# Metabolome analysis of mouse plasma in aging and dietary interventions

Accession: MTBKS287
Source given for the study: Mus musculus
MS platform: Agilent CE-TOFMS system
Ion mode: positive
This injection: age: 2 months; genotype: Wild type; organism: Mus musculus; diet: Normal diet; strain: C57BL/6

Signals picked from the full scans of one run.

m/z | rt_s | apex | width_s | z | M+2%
55.037 | 791 | 1.0e4 | 12 | - | -
153.035 | 791 | 6.2e3 | 7 | - | -
162.995 | 794 | 4.4e3 | 5 | - | -
67.370 | 794 | 2.7e3 | 10 | - | -
162.990 | 795 | 4.4e3 | 25 | - | -
93.092 | 795 | 5.4e3 | 1595 | - | -
66.728 | 795 | 4.1e3 | 6 | - | -
64.018 | 795 | 3.0e3 | 45 | - | -
67.342 | 795 | 2.6e3 | 8 | - | -
311.254 | 796 | 4.7e3 | 73 | - | -
138.582 | 797 | 4.8e3 | 5 | - | -
68.021 | 797 | 4.3e3 | 21 | - | -
66.653 | 797 | 4.2e3 | 6 | - | -
116.996 | 798 | 5.2e3 | 24 | - | -
66.267 | 799 | 7.7e3 | 4 | - | -
182.033 | 800 | 3.1e3 | 13 | - | -
75.081 | 801 | 6.4e3 | 511 | - | -
67.021 | 801 | 3.4e3 | 6 | - | -
66.028 | 803 | 8.8e3 | 5 | - | -
487.358 | 803 | 3.3e3 | 109 | - | -
134.039 | 803 | 2.7e3 | 210 | - | -
66.281 | 804 | 7.5e3 | 7 | - | -
93.052 | 805 | 3.3e3 | 29 | - | -
69.056 | 805 | 8.2e3 | 741 | - | -
311.260 | 806 | 4.4e3 | 5 | - | -
153.031 | 809 | 6.3e3 | 15 | - | -
66.606 | 809 | 5.0e3 | 10 | - | -
66.747 | 809 | 4.0e3 | 5 | - | -
68.072 | 809 | 2.6e3 | 7 | - | -
135.023 | 809 | 3.0e3 | 8 | - | -
152.586 | 809 | 2.8e3 | 5 | - | -
182.038 | 810 | 3.1e3 | 10 | - | -
55.037 | 812 | 9.9e3 | 3 | - | -
147.041 | 813 | 3.3e3 | 197 | - | -
107.072 | 813 | 3.7e3 | 40 | - | -
144.139 | 815 | 8.4e3 | 5 | - | -
66.314 | 815 | 6.9e3 | 9 | - | -
288.254 | 815 | 6.6e3 | 517 | - | -
182.033 | 815 | 2.9e3 | 15 | - | -
425.219 | 816 | 6.6e3 | 32 | - | -
64.018 | 816 | 3.3e3 | 68 | - | -
162.995 | 817 | 4.2e3 | 8 | - | -
66.160 | 817 | 1.3e4 | 5 | - | -
67.025 | 817 | 3.2e3 | 16 | - | -
67.209 | 817 | 2.9e3 | 4 | - | -
182.038 | 818 | 2.8e3 | 5 | - | -
165.014 | 818 | 2.6e3 | 31 | - | -
66.361 | 819 | 6.6e3 | 7 | - | -
130.157 | 819 | 5.3e3 | 5 | - | -
122.059 | 819 | 3.0e3 | 51 | - | -
55.037 | 821 | 1.0e4 | 4 | - | -
153.035 | 821 | 6.5e3 | 6 | - | -
66.964 | 821 | 3.3e3 | 9 | - | -
68.021 | 822 | 4.0e3 | 11 | - | -
66.024 | 823 | 8.9e3 | 11 | - | -
309.170 | 823 | 8.4e3 | 5 | - | -
83.149 | 823 | 2.6e3 | 7 | - | -
385.291 | 824 | 2.6e3 | 14 | - | -
66.940 | 825 | 3.3e3 | 4 | - | -
65.958 | 826 | 9.3e3 | 6 | - | -
67.238 | 827 | 2.9e3 | 3 | - | -
67.266 | 829 | 2.7e3 | 10 | - | -
66.371 | 831 | 6.4e3 | 5 | - | -
162.991 | 831 | 4.9e3 | 16 | - | -
66.926 | 831 | 3.5e3 | 3 | - | -
487.366 | 831 | 3.1e3 | 11 | - | -
165.005 | 831 | 2.6e3 | 6 | - | -
425.213 | 831 | 6.3e3 | 7 | - | -
297.238 | 831 | 2.7e3 | 8 | - | -
295.154 | 832 | 4.1e3 | 5 | - | -
107.069 | 832 | 4.0e3 | 5 | - | -
67.026 | 832 | 3.1e3 | 7 | - | -
153.031 | 833 | 6.7e3 | 15 | - | -
66.813 | 833 | 4.0e3 | 12 | - | -
66.024 | 835 | 8.7e3 | 5 | - | -
66.253 | 835 | 8.2e3 | 9 | - | -
66.893 | 835 | 3.4e3 | 6 | - | -
67.210 | 835 | 3.0e3 | 9 | - | -
93.052 | 836 | 3.2e3 | 8 | - | -
68.020 | 838 | 4.1e3 | 15 | - | -
135.023 | 839 | 2.9e3 | 7 | - | -
97.207 | 839 | 4.0e3 | 7 | - | -
112.039 | 840 | 3.8e3 | 7 | - | -
90.266 | 840 | 3.4e3 | 5 | - | -
162.990 | 842 | 4.5e3 | 17 | - | -
66.230 | 843 | 8.1e3 | 5 | - | -
87.080 | 845 | 3.0e3 | 49 | - | -
66.160 | 846 | 1.3e4 | 15 | - | -
135.027 | 846 | 3.1e3 | 7 | - | -
66.949 | 847 | 3.3e3 | 7 | - | -
67.276 | 847 | 2.7e3 | 5 | - | -
93.053 | 848 | 3.2e3 | 5 | - | -
65.874 | 849 | 1.1e4 | 10 | - | -
66.206 | 849 | 9.9e3 | 5 | - | -
55.037 | 849 | 9.7e3 | 11 | - | -
267.228 | 849 | 2.6e3 | 13 | - | -
67.238 | 849 | 2.8e3 | 5 | - | -
116.996 | 851 | 6.9e3 | 37 | - | -
153.031 | 851 | 6.8e3 | 9 | - | -
135.023 | 851 | 3.7e3 | 11 | - | -
67.280 | 854 | 2.8e3 | 3 | - | -
153.035 | 857 | 6.3e3 | 5 | - | -
97.203 | 857 | 3.3e3 | 7 | - | -
385.291 | 857 | 2.5e3 | 13 | - | -
66.644 | 858 | 4.4e3 | 6 | - | -
107.069 | 858 | 4.0e3 | 7 | 1 | -
65.996 | 859 | 9.2e3 | 5 | - | -
66.029 | 859 | 8.8e3 | 3 | - | -
66.253 | 860 | 7.6e3 | 5 | - | -
425.213 | 860 | 6.3e3 | 11 | - | -
66.926 | 860 | 3.5e3 | 11 | - | -
66.587 | 861 | 5.1e3 | 9 | - | -
184.170 | 861 | 4.3e3 | 5 | - | -
243.182 | 861 | 3.6e3 | 3 | 2 | -
297.239 | 861 | 2.7e3 | 3 | - | -
425.220 | 862 | 6.2e3 | 13 | - | -
182.033 | 863 | 3.2e3 | 43 | - | -
67.271 | 863 | 2.7e3 | 6 | - | -
67.370 | 863 | 2.7e3 | 7 | - | -
66.634 | 864 | 4.4e3 | 8 | - | -
66.775 | 864 | 3.8e3 | 6 | - | -
64.980 | 864 | 2.6e3 | 5 | - | -
97.171 | 865 | 8.0e3 | 75 | - | -
83.149 | 865 | 2.6e3 | 21 | - | -
116.996 | 866 | 5.1e3 | 13 | - | -
202.480 | 867 | 4.0e3 | 7 | - | -
67.016 | 867 | 3.1e3 | 7 | - | -
203.085 | 868 | 2.9e3 | 11 | - | -
218.141 | 868 | 2.6e3 | 6 | - | -
205.196 | 869 | 8.2e3 | 521 | - | -
67.238 | 870 | 3.0e3 | 7 | - | -
67.257 | 871 | 2.9e3 | 7 | - | -
66.277 | 872 | 7.6e3 | 6 | - | -
66.879 | 872 | 3.7e3 | 5 | - | -
66.596 | 873 | 4.6e3 | 5 | - | -
67.021 | 873 | 3.2e3 | 6 | - | -
385.291 | 874 | 2.6e3 | 21 | - | -
66.465 | 875 | 5.6e3 | 11 | - | -
116.991 | 877 | 7.4e3 | 4 | - | -
87.079 | 877 | 2.8e3 | 4 | - | -
134.039 | 877 | 2.7e3 | 141 | - | -
153.031 | 878 | 6.9e3 | 15 | - | -
425.213 | 878 | 6.3e3 | 9 | - | -
219.055 | 878 | 6.0e3 | 280 | - | -
162.991 | 878 | 5.2e3 | 32 | - | -
84.962 | 878 | 3.0e3 | 153 | - | -
165.014 | 879 | 2.7e3 | 14 | - | -
66.898 | 880 | 3.4e3 | 4 | - | -
97.212 | 880 | 2.6e3 | 11 | - | -
425.220 | 882 | 6.3e3 | 6 | - | -
66.253 | 883 | 8.3e3 | 6 | - | -
64.905 | 883 | 2.6e3 | 7 | - | -
83.149 | 883 | 2.6e3 | 17 | - | -
66.160 | 883 | 1.3e4 | 9 | - | -
66.206 | 883 | 1.0e4 | 10 | - | -
66.973 | 883 | 3.1e3 | 7 | - | -
153.035 | 884 | 6.1e3 | 5 | - | -
164.984 | 884 | 2.9e3 | 14 | - | -
153.031 | 885 | 6.7e3 | 11 | - | -
165.063 | 885 | 6.5e3 | 205 | - | -
93.053 | 885 | 3.4e3 | 27 | - | -
297.245 | 885 | 2.6e3 | 13 | - | -
87.081 | 885 | 2.5e3 | 9 | - | -
68.016 | 886 | 4.1e3 | 4 | - | -
64.980 | 887 | 2.7e3 | 8 | - | -
182.033 | 887 | 3.3e3 | 8 | - | -
425.220 | 888 | 6.6e3 | 12 | - | -
413.323 | 888 | 3.8e3 | 48 | - | -
66.389 | 889 | 6.2e3 | 5 | - | -
66.474 | 889 | 5.5e3 | 6 | - | -
68.021 | 889 | 4.1e3 | 10 | - | -
66.907 | 891 | 3.8e3 | 7 | - | -
107.069 | 892 | 3.9e3 | 6 | - | -
66.324 | 894 | 6.6e3 | 6 | - | -
216.197 | 894 | 4.1e3 | 5 | - | -
232.155 | 895 | 2.6e3 | 7 | - | -
165.059 | 896 | 5.0e3 | 6 | - | -
107.072 | 896 | 3.9e3 | 19 | - | -
182.033 | 896 | 3.0e3 | 22 | - | -
66.634 | 899 | 4.4e3 | 7 | - | -
104.071 | 899 | 7.5e3 | 5 | - | -
107.069 | 899 | 3.8e3 | 6 | - | -
66.846 | 900 | 3.7e3 | 5 | - | -
93.049 | 900 | 3.3e3 | 11 | - | -
66.277 | 901 | 7.9e3 | 9 | - | -
457.347 | 901 | 2.6e3 | 4 | - | -
65.920 | 902 | 1.1e4 | 5 | - | -
68.022 | 902 | 4.3e3 | 7 | - | -
66.888 | 902 | 3.5e3 | 8 | - | -
135.027 | 902 | 2.9e3 | 29 | - | -
162.995 | 903 | 4.4e3 | 13 | - | -
107.072 | 903 | 3.9e3 | 7 | - | -
65.865 | 905 | 1.1e4 | 6 | - | -
66.709 | 905 | 4.1e3 | 9 | - | -
66.625 | 906 | 4.5e3 | 3 | - | -
117.092 | 907 | 9.8e3 | 502 | - | -
66.484 | 907 | 5.4e3 | 6 | - | -
153.035 | 907 | 5.7e3 | 8 | - | -
67.219 | 909 | 3.1e3 | 4 | - | -
66.253 | 910 | 7.6e3 | 5 | - | -
